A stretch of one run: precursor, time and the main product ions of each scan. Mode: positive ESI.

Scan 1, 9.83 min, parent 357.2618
(357.2619,100.0), (355.2816,43.9), (355.2103,9.0), (355.1391,8.0), (311.1349,8.2), (310.1153,9.3), (288.1549,7.9), (129.1026,9.2), (126.1002,9.3), (80.9464,8.2).

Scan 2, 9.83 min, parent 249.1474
(249.1463,100.0), (207.1333,8.6), (205.0215,10.1), (172.0956,8.4), (164.1186,9.1), (153.0032,9.8), (147.0571,8.9), (125.0909,21.5), (124.0813,13.1), (80.9464,11.0).

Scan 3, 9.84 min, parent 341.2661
(341.2663,100.0), (299.1547,23.1), (295.9142,15.5), (272.1548,17.9), (272.0957,19.0), (244.8519,15.5), (217.0955,15.9), (200.0225,17.6), (190.9013,20.7), (90.9764,19.0).

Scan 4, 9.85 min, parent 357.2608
(357.2634,100.0), (355.2815,23.9), (355.2425,7.7), (355.1519,8.2), (292.1539,7.1), (291.0879,6.8), (290.9149,7.5), (190.0834,6.9), (165.1030,8.1), (163.0049,6.8).

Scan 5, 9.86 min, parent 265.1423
(265.1446,100.0), (249.1491,30.0), (246.1287,15.9), (223.1029,11.4), (209.1149,11.7), (207.1258,13.6), (207.0988,16.9), (177.1259,11.9), (165.1183,11.4), (155.0459,14.4).

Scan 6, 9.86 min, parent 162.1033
(162.1027,100.0), (132.0556,24.2), (127.9777,17.2), (122.0742,15.4), (121.0878,22.0), (115.9652,6.2), (90.9763,23.8).

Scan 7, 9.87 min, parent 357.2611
(357.2606,100.0), (355.2831,62.0), (257.1461,9.7), (232.9757,9.2), (223.9972,12.5), (217.1037,11.2), (213.1208,9.7), (209.1519,9.9), (200.1485,10.2), (126.0998,10.7).

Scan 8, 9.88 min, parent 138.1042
(138.1035,100.0), (122.0850,12.5), (100.9675,5.9).

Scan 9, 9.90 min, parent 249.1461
(249.1467,100.0), (247.1932,38.0), (233.1065,36.1), (231.1166,33.1), (202.0630,33.7), (189.0964,32.5), (171.1124,34.3), (151.1080,31.3), (125.0986,44.0), (111.0662,42.2).

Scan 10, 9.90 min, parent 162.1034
(162.1031,100.0), (143.9587,13.4), (126.9721,14.7), (122.0697,11.2), (118.0639,3.0), (106.0663,14.4).

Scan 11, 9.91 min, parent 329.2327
(310.2023,66.3), (289.0595,74.2), (282.1455,59.5), (257.1751,71.9), (253.1548,67.4), (240.1274,100.0), (201.1005,67.4), (153.0939,64.1), (90.9792,59.5), (84.0792,55.1).

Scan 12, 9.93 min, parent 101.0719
(101.1080,24.3), (101.0712,100.0), (100.0906,11.3).

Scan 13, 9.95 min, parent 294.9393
(293.2071,16.3), (271.0892,13.7), (249.1485,13.4), (226.9526,100.0), (225.1084,13.2), (224.1073,18.5), (177.1639,17.3), (174.1117,15.8), (158.9632,91.4), (90.9784,52.1).

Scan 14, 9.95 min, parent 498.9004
(496.5708,42.7), (469.2636,17.5), (362.9297,22.4), (268.1123,12.7), (236.1300,12.1), (226.9524,100.0), (199.9883,12.7), (158.9668,22.8), (107.0738,16.9), (90.9761,15.5).

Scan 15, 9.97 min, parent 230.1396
(230.1410,100.0), (219.9985,19.9), (206.9754,17.6), (190.9811,21.7), (186.9849,18.2), (172.0981,34.0), (165.9648,19.4), (162.0111,18.2), (126.9697,21.4), (124.0870,29.3).

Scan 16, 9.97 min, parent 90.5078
(89.0026,21.2), (88.0242,100.0), (88.0054,67.9), (87.0047,13.8), (86.0262,13.6), (79.9993,31.4), (79.0195,57.0), (78.9985,19.6), (78.0009,13.4), (74.9396,16.0).

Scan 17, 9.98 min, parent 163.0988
(163.0975,71.6), (152.0379,44.0), (145.1033,45.4), (144.9979,48.2), (143.9973,59.6), (126.9687,44.0), (122.0740,51.1), (119.9752,44.7), (117.9808,100.0), (117.9599,76.6).

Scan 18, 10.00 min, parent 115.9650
(115.9660,100.0), (113.9655,26.3), (108.9622,18.4), (97.9893,16.9), (97.9716,38.0), (93.0029,26.3), (87.9377,19.2), (83.0397,25.2), (76.9353,21.4), (74.9413,20.7).

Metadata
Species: Homo sapiens
MS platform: maXis
Preparation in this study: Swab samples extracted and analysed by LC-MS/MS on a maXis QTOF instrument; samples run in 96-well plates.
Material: skin of right hand
Dataset: Amazon skin and environmental samples
Tags: Amazon, skin, environment
MassIVE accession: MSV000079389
